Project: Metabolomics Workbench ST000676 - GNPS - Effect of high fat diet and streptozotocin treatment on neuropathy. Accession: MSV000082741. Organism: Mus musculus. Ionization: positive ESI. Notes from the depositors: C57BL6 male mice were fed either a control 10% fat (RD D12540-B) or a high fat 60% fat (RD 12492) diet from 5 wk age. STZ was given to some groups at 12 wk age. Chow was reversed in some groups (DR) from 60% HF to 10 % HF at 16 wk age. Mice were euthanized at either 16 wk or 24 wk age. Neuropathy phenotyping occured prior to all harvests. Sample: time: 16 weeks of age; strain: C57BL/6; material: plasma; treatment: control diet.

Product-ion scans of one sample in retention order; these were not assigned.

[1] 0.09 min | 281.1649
121.0273:4 122.0325:3 123.0337:3 149.0226:55 150.0255:79 151.0273:100 205.0856:4 206.0877:7 207.0892:18 281.1647:28

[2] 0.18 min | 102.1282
60.0461:100 60.0826:17 102.1259:59

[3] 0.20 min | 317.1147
59.0627:2 88.1132:3 98.9755:4 128.9521:7 190.9170:1 196.9216:1 197.0536:1 214.9528:3 215.9426:1 216.9449:2 216.9517:4 234.9237:2 240.1289:1 256.2345:2 256.9652:45 257.2401:3 257.9703:3 258.2541:3 274.9705:2 282.2483:4 298.9415:5 298.9985:1 299.2558:2 300.1373:2 300.1684:2 300.2643:6 300.3016:2 317.1142:100

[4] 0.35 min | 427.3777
88.1096:5 105.0283:13 139.1097:10 149.0162:21 183.0741:32 185.1107:66 262.9853:14 324.3237:100 344.9849:65 383.1806:29 409.1482:18 410.3871:41

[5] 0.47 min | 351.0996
104.9930:8 112.8934:1 122.9670:2 124.9203:4 124.9723:1 136.0856:1 160.9940:1 186.9939:17 253.1336:1 268.9993:20 269.0296:1 269.0523:2 269.0766:2 269.1026:1 269.1244:4 269.1489:3 283.1248:1 283.1432:1 289.0798:4 291.0437:1 291.0694:1 291.0894:1 291.1063:1 291.1617:2 310.1130:2 315.1933:1 333.2198:1 351.1003:100

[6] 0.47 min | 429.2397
119.0861:5 133.0629:7 136.9737:8 149.0178:7 150.9777:12 202.9708:10 203.0137:4 203.0415:7 203.0649:16 271.1034:10 279.1259:6 287.1002:4 303.1259:5 325.0318:56 325.1040:35 327.1398:5 330.9709:6 331.1311:11 341.1606:6 347.0916:4 347.1421:11 347.1617:5 367.0134:8 369.0735:100 369.1474:9 387.0786:7 412.1838:15 412.2820:7

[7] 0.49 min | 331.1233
104.9922:100 271.1034:100 331.1238:77

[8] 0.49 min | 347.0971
120.9660:100 287.0771:78 347.0981:59

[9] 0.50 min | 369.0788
105.0709:1 120.9674:2 136.9398:1 249.1224:1 271.1206:2 279.1079:1 280.9573:1 287.0734:3 287.0912:4 287.1289:14 287.1689:3 301.1437:17 309.0593:7 309.1779:2 309.2033:1 316.2413:2 323.0018:1 325.0130:2 334.2507:1 337.1144:1 337.1665:1 351.0876:2 351.1624:1 351.2159:2 352.1973:2 352.2383:1 352.2648:2 369.0797:100

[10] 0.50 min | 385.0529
136.9396:18 287.0753:3 301.1530:3 303.0498:26 303.1197:100 317.1151:5 323.0715:3 324.0030:2 325.0343:15 325.1016:18 325.1563:2 368.2623:2 385.0529:67

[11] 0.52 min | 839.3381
425.1355:73 453.1667:100 839.3407:13

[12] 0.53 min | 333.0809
62.9834:11 96.9258:3 104.9915:12 105.9954:5 106.9505:100 106.9758:3 106.9997:7 128.9475:5 193.1159:2 196.0257:2 251.1462:3 255.1072:3 270.9199:3 271.1031:85 273.1102:15 273.1360:3 275.0942:3 280.2374:10 287.0786:23 292.0817:3 292.1529:4 298.1797:3 298.2657:3 315.0931:3 315.1260:6 315.2196:2 316.1199:2 333.0854:97

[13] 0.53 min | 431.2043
105.0709:4 119.0844:10 129.0584:3 131.0042:6 133.0633:92 135.0810:4 150.9770:3 151.0738:5 205.0536:15 205.0769:3 221.0545:3 279.1218:24 287.0772:3 296.2016:3 297.1315:100 308.8633:3 311.0884:2 327.0382:5 327.0970:3 349.1567:5 369.0623:8 371.0210:4 371.1491:5 413.2034:3 414.1821:5 414.2141:3 415.2087:8 431.2013:73

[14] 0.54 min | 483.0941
257.0919:4 409.1633:18 423.0744:4 425.1344:100 483.0929:28

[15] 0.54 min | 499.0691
112.8949:12 273.0616:3 273.0988:3 273.1432:11 425.1337:100 439.2005:4 499.0670:34

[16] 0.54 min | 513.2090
99.0913:2 287.0759:25 287.1581:39 369.0763:2 437.1953:23 439.1981:4 451.0740:4 453.0824:3 453.1658:100 453.2603:3 455.1685:32 513.2146:11

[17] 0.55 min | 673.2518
259.2035:3 287.1601:3 409.1616:40 416.2170:2 423.7875:2 425.1339:100 427.1277:2 437.1916:25 447.1131:5 447.1610:2 453.1651:11 611.0222:3 611.1439:3 641.2634:4 673.2501:40

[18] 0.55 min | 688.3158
119.0852:5 179.1403:3 257.1552:10 274.1440:4 274.1804:10 274.2140:4 301.1252:5 302.1140:2 409.1601:72 410.1649:100 415.1986:3 415.2159:17 425.1313:8 426.1400:17 432.2386:7 436.7941:2 437.1939:37 438.1994:49 439.2148:4 453.1713:26 454.1700:13 462.0722:7 626.0526:4 626.1586:3 628.2653:5 656.2777:5 671.2758:4 688.3198:51

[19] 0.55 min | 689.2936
243.0562:4 275.2090:2 303.1094:3 409.1597:100 410.1616:4 411.1633:5 415.2108:2 425.1333:46 427.1316:3 437.1899:82 438.1980:2 439.2018:4 453.1626:18

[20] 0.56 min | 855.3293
409.1583:6 425.1331:100 437.1946:47 438.1987:63 439.1995:89 440.1532:3 440.1996:79 441.1289:3 441.1628:9 441.1995:30 441.2379:10 441.2672:5 453.1667:85 454.1731:5 455.1457:3 455.1703:5 469.1572:55 699.1591:2 793.2151:6 795.1561:8 795.2563:5 795.3000:4 838.4084:5 855.3244:36

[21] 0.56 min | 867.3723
437.1921:2 451.7277:4 453.1649:100 454.0543:5 454.2475:2 454.3940:7 454.7228:4 454.8807:7 867.3690:13

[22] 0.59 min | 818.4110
119.0849:11 135.0793:3 267.1217:3 281.1369:7 387.1794:31 404.2051:19 415.2101:100 432.2366:53 818.4091:27

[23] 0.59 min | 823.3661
409.1613:28 437.1924:100 823.3652:31

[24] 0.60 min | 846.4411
119.0847:14 135.0796:7 281.1373:16 295.1170:6 397.2002:6 413.8935:2 415.2098:100 432.2362:65 846.4403:20

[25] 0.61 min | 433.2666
69.0347:5 83.0494:2 85.0285:2 91.0543:3 107.0849:9 108.0879:6 111.0430:3 117.0692:3 119.0845:100 120.0878:77 129.0538:9 130.0570:3 133.0642:5 134.0671:3 135.0795:58 136.0830:39 147.0643:8 148.0672:3 281.1377:18 282.1409:32 295.1169:4 296.1207:7 398.2034:10 414.8896:4 415.2112:11 416.2138:63

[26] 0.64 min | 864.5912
119.0841:19 281.1337:14 282.1454:8 296.1180:6 297.1355:14 298.1422:12 299.1383:7 415.2107:91 416.2155:100 417.2139:63 431.1976:6 432.1935:22 432.2314:61 433.2408:50 433.2618:6 434.2433:39 437.1867:13 438.1894:7 449.2076:9 449.2393:14 450.1855:9 450.2658:14 453.1670:33 454.1805:10 478.1602:11 479.1753:8 804.3429:6 864.5839:27

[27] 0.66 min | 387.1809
105.0698:38 119.0481:1 121.0642:9 147.0647:2 175.0141:23 227.0444:2 231.0765:4 267.1229:3 275.0675:7 281.1025:2 331.1296:70 369.1714:2 387.1867:100

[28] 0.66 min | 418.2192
107.0847:1 117.0689:1 118.0729:1 119.0846:41 120.0885:40 121.0919:12 122.0945:2 133.0633:2 134.0683:2 135.0786:5 136.0827:4 137.0871:2 249.1138:1 282.1440:1 283.1471:2 284.1484:2 297.1146:1 383.2162:1 401.1948:3 401.2165:1 418.2196:100

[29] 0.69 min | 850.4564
119.0853:14 120.0878:8 135.0793:3 281.1391:3 282.1418:5 283.1425:3 284.1431:3 415.2092:31 416.2119:80 417.2159:98 418.2188:72 419.2216:30 432.2386:14 433.2393:39 434.2420:53 435.1707:3 435.2447:43 436.1724:4 436.2499:18 437.1921:62 438.1959:7 453.1684:3 850.4495:100

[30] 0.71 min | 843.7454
119.0831:18 279.1225:19 281.1382:4 395.1760:4 412.1924:5 413.1945:27 415.2076:100 426.1382:10 428.1530:5 429.1574:6 429.2116:8 429.2450:4 429.2604:13 430.2145:33 432.2409:62 437.1800:6 437.2105:9 438.1890:5 453.1629:76 454.1702:19 455.1477:4 455.1655:21 455.1754:11 456.1689:32 457.1505:9 457.1727:18 457.1892:4 784.1381:5

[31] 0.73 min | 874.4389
119.0847:10 281.1396:3 415.2085:57 416.2177:3 432.2365:30 441.2158:2 442.2094:3 443.2018:100 459.1728:14 459.2383:5 460.1809:13 460.2326:88

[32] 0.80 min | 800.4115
119.0857:7 135.0787:2 281.1362:4 313.1195:10 369.1812:60 386.2096:35 415.2115:100 432.2356:36 800.4125:39

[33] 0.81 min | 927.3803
453.1546:17 513.1220:3 513.1785:100 867.3630:58 927.3840:86

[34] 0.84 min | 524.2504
331.1298:10 377.0896:5 387.1909:8 395.1008:16 433.1531:7 451.1638:100 507.2275:8

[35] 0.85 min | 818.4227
119.0849:4 251.1282:2 331.1293:7 387.1919:100 404.2148:39 415.2101:44 416.2149:3 432.2371:13 801.3886:4 818.4264:40

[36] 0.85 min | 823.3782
408.1871:2 409.1720:31 437.1932:100 438.1965:3 439.2005:2 453.1672:3 455.1690:3 823.3791:64

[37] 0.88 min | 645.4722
230.2464:100 231.2497:61

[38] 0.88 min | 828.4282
119.0850:10 263.1259:18 397.2000:85 414.2254:100 415.2115:19 432.2375:10 437.1918:2 828.4299:33

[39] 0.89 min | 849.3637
119.0848:4 120.0878:2 415.2110:16 416.2135:31 417.2168:32 418.2202:14 432.2361:5 433.2399:9 434.2435:9 435.1608:100 435.2437:6 437.1914:38 453.1654:7

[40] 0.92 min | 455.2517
59.0627:34 455.2528:100

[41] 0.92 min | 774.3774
119.0865:9 135.0793:2 163.0760:15 281.1412:7 295.1196:2 318.3040:3 343.1515:21 360.1806:18 397.1972:3 415.2110:100 432.2386:35 495.2189:4 496.2109:5 774.3757:3

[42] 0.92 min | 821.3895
407.1831:82 437.1934:100 453.1692:9 479.2370:3 821.3910:60

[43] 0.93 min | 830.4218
119.0854:9 263.1287:3 264.1328:3 281.1373:3 343.1339:6 397.1985:11 398.2034:18 399.1977:58 414.2272:15 415.2099:100 416.2266:53 417.2190:4 432.2366:26 433.2447:4 434.2443:3 437.1931:3 813.4171:2 830.4295:51

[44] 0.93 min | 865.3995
415.2070:2 416.2109:2 433.1779:4 433.2425:3 434.1828:5 437.1912:85 450.2024:3 451.1532:13 451.2098:100 453.1677:21 469.3047:2

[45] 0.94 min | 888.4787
119.0855:12 177.1260:2 261.1119:21 263.1270:25 305.1721:3 323.1827:3 397.1982:8 415.2112:10 432.2381:6 439.2461:84 456.2773:7 457.2601:12 473.2617:9 474.2841:100 888.4832:64

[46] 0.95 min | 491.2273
59.0625:15 119.0844:2 120.0889:1 135.0793:1 262.1041:1 265.1013:1 279.1184:1 321.1683:1 322.1693:2 331.1446:1 339.1834:1 340.1791:1 365.1404:1 388.2014:2 409.1700:4 414.1867:2 429.1724:1 432.2235:5 432.2486:1 449.1298:1 456.2483:7 456.3447:1 473.3131:1 473.3223:1 474.2179:1 474.2616:2 489.6616:1 491.2295:100

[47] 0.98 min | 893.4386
419.1768:3 437.1917:10 479.2390:100 495.2121:6 893.4442:38

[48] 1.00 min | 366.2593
88.0765:3 88.1133:100 279.0942:5 331.2582:3 366.2626:25

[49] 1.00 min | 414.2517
107.0864:4 119.0857:72 129.0552:4 133.0642:7 135.0803:16 159.1159:2 199.1111:3 207.1003:3 217.1225:4 247.1342:5 263.1280:74 397.2017:100

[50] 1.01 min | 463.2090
59.0631:14 119.0842:1 120.0886:3 301.1351:2 301.1443:2 329.1035:1 333.1022:1 340.8515:2 342.0258:2 359.1819:3 365.1433:1 381.1005:6 403.1339:3 403.2065:2 419.2585:1 421.1631:2 422.1792:9 422.2173:1 428.2448:1 446.2418:6 446.3019:1 463.2107:100

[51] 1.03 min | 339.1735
59.0620:6 60.0708:3 98.9735:4 117.0635:3 119.0894:3 127.0508:4 128.0637:9 129.0696:24 132.0983:3 135.0749:2 147.0783:8 158.9942:8 160.1201:3 181.0732:2 189.1263:4 209.0351:3 219.0132:5 227.0457:80 227.0841:3 256.9600:19 258.2325:3 283.1086:100 298.9507:3 304.2364:5 321.2285:4 322.1981:3 322.2698:15 339.1725:99
